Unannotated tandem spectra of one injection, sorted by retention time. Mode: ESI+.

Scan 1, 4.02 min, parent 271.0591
[84.080,0.07]
[89.043,0.09]
[123.084,0.10]
[127.053,0.07]
[157.073,0.08]
[173.127,0.10]
[189.118,0.07]
[226.097,0.11]
[248.152,0.08]
[256.228,0.07]
[258.125,0.08]
[263.138,0.08]
[267.124,0.10]
[271.058,1.00]

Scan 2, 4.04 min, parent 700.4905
[159.904,0.03]
[184.074,0.03]
[185.131,0.05]
[206.116,0.36]
[207.126,0.04]
[290.101,0.03]
[553.676,0.04]
[628.450,0.04]
[646.452,0.05]
[682.475,0.05]
[683.484,0.06]
[698.374,0.06]
[698.467,0.05]
[700.487,1.00]

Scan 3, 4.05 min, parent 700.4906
[206.118,0.28]
[207.119,0.06]
[253.197,0.03]
[336.230,0.04]
[339.205,0.03]
[419.292,0.03]
[545.177,0.03]
[664.471,0.06]
[682.475,0.07]
[683.211,0.04]
[683.443,0.04]
[697.294,0.03]
[698.494,0.05]
[700.488,1.00]

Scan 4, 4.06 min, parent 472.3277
[135.115,0.10]
[163.038,0.06]
[211.148,0.05]
[255.211,0.06]
[265.143,0.05]
[275.195,0.13]
[411.249,0.06]
[448.142,0.05]
[457.373,0.05]
[469.314,0.08]
[469.336,0.10]
[470.203,0.11]
[470.297,0.07]
[472.329,1.00]

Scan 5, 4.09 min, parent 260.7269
[83.059,0.12]
[98.103,0.17]
[105.067,0.18]
[147.118,0.13]
[160.141,0.16]
[194.191,0.18]
[200.161,0.15]
[211.150,0.29]
[219.771,0.12]
[235.100,0.13]
[242.287,0.14]
[243.216,1.00]
[259.112,0.20]
[259.153,0.14]

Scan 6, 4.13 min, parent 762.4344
[206.115,0.20]
[333.089,0.09]
[370.146,0.09]
[412.163,0.09]
[448.158,0.08]
[486.228,0.08]
[647.459,0.08]
[659.214,0.08]
[664.471,0.31]
[665.463,0.17]
[666.469,0.09]
[682.482,1.00]
[683.483,0.54]
[684.493,0.26]

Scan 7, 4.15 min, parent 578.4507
[119.048,0.04]
[147.113,0.04]
[169.094,0.05]
[172.150,0.04]
[524.416,0.06]
[539.307,0.05]
[542.422,0.05]
[560.445,0.07]
[562.355,0.04]
[575.325,0.05]
[576.308,0.06]
[576.397,0.10]
[576.423,0.09]
[578.451,1.00]

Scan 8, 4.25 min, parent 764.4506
[206.116,0.30]
[207.119,0.04]
[630.459,0.06]
[648.473,0.12]
[649.475,0.06]
[666.483,0.74]
[667.486,0.31]
[668.493,0.07]
[684.493,1.00]
[685.498,0.48]
[686.499,0.07]
[764.452,0.20]

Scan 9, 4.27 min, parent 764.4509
[206.117,0.32]
[630.462,0.05]
[648.471,0.11]
[649.479,0.05]
[666.486,0.58]
[667.486,0.23]
[684.494,1.00]
[685.497,0.38]
[686.497,0.09]
[764.449,0.12]

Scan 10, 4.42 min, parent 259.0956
[77.033,0.12]
[121.063,1.00]
[133.103,0.16]
[137.057,0.21]
[148.090,0.14]
[149.060,0.86]
[165.056,0.30]
[205.126,0.12]
[211.124,0.11]
[213.080,0.17]
[214.117,0.12]
[214.212,0.11]
[241.080,0.11]
[259.097,0.75]

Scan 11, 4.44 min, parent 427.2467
[121.073,0.08]
[171.113,0.11]
[196.122,0.15]
[242.173,0.11]
[314.202,0.09]
[362.972,0.08]
[371.274,0.08]
[389.271,0.12]
[392.855,0.08]
[407.313,0.09]
[424.748,0.09]
[425.272,0.21]
[425.300,0.32]
[427.244,1.00]

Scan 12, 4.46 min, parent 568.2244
[173.130,0.12]
[393.207,0.14]
[411.222,0.31]
[412.223,0.16]
[429.227,0.27]
[447.239,0.23]
[465.264,0.17]
[469.296,0.09]
[527.201,0.23]
[528.206,0.12]
[545.205,1.00]
[546.211,0.28]
[566.274,0.09]
[566.377,0.13]

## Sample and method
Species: Mus musculus
Mass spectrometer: maXis
Study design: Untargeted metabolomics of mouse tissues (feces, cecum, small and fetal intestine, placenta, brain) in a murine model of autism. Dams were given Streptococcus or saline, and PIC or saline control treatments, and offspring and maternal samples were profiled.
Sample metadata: material: feces; treatment: Streptococcus with saline
Project: CalTech murine model autism study
Repository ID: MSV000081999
